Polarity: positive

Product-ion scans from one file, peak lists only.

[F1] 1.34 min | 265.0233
263.017 45
265.023 100

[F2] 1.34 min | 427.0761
427.076 100

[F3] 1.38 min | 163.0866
163.087 100

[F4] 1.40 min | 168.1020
168.102 100

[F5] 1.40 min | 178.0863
178.086 100

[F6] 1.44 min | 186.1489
186.149 100

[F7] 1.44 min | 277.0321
277.032 100

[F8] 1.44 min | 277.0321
50.949 26
94.003 30
97.029 32
110.845 32
168.818 31
245.001 29
277.031 100

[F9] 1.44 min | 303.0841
303.084 100

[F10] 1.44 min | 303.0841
83.916 11
113.925 13
147.864 13
182.937 100
274.982 14
303.082 73

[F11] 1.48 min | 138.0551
136.062 9
138.055 100

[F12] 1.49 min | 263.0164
263.016 100

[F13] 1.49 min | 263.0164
139.135 17
222.041 18
239.234 17
258.020 16
263.017 100

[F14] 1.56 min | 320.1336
316.139 13
320.134 100

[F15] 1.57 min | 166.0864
166.086 100

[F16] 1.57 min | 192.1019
192.102 100

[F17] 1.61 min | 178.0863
178.086 100

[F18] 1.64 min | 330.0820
330.082 100

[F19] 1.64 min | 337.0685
335.073 4
337.068 100

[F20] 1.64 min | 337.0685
54.879 12
56.110 13
64.746 13
74.117 19
96.833 17
96.838 25
140.286 14
140.443 13
154.694 12
167.604 13
227.206 15
328.301 14
337.067 100

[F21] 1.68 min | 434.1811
434.181 100

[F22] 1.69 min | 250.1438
250.144 100

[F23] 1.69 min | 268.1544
268.154 100

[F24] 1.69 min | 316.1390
314.144 3
316.139 100

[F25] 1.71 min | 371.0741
371.074 100

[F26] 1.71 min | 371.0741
63.952 13
110.096 13
201.940 13
231.171 16
371.073 100

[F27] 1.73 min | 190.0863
190.086 100

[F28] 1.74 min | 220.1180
220.118 100

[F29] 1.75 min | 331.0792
330.082 19
331.079 100

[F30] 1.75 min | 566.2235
566.224 100

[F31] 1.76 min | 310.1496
310.150 100

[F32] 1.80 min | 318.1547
318.155 100

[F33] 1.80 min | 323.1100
323.110 100

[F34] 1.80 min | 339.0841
339.084 100

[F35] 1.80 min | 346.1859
346.186 100

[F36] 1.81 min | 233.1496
233.150 100

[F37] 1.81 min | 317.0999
315.105 4
317.100 100

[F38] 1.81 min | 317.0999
53.943 9
72.000 9
94.290 9
96.837 17
109.682 9
124.202 9
188.556 9
317.100 100

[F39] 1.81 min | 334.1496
334.149 100

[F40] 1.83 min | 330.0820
330.082 100

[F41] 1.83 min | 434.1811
434.181 100

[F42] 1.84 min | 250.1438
250.144 100

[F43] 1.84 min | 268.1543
264.160 1
268.154 100

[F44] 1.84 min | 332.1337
332.134 100

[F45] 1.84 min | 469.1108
469.111 100

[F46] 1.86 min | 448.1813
448.181 100

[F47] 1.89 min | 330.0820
330.082 100

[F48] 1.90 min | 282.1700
282.170 100

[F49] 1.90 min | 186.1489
186.149 100

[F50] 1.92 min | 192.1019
192.102 100

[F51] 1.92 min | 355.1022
355.102 100

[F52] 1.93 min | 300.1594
300.159 100

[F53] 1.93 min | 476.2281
476.228 100

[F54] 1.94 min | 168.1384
168.138 100

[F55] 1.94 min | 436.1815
434.182 33
436.181 100

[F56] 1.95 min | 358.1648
358.165 100

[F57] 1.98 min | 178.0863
178.086 100

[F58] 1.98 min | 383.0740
377.086 4
381.079 33
383.074 100

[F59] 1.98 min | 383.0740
50.129 10
51.552 9
58.407 8
58.771 9
61.713 9
65.552 7
74.127 9
92.310 8
94.689 8
96.834 16
134.974 11
176.712 8
212.354 9
383.074 100

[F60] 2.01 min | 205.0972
204.102 1
205.097 100

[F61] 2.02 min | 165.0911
165.091 100

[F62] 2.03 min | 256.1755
256.175 100

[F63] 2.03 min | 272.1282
272.128 100

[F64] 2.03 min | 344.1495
344.150 100

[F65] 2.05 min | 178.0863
178.086 100

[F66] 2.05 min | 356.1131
356.113 100

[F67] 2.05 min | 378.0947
378.095 100

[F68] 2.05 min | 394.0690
394.069 100

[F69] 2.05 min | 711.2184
711.219 100

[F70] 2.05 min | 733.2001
733.200 100

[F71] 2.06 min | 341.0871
341.087 100

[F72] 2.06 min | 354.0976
354.098 100

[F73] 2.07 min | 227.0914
227.091 100

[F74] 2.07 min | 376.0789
376.079 100

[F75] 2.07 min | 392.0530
392.053 100

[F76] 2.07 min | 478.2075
478.207 100

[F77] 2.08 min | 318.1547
318.155 100

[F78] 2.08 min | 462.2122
462.212 100

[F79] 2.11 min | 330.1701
330.170 100

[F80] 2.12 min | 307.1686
307.169 100

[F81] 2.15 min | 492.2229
492.223 100

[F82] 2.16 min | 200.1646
200.165 100

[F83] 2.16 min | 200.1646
70.066 100

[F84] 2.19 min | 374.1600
374.160 100

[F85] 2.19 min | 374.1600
58.066 100
341.162 70
374.160 12

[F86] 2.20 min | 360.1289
360.129 100

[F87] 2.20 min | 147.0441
145.050 2
147.044 100

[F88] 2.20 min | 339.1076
339.108 100

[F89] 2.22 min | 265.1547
265.155 100

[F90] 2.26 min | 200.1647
200.165 100

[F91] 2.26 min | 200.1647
70.066 100
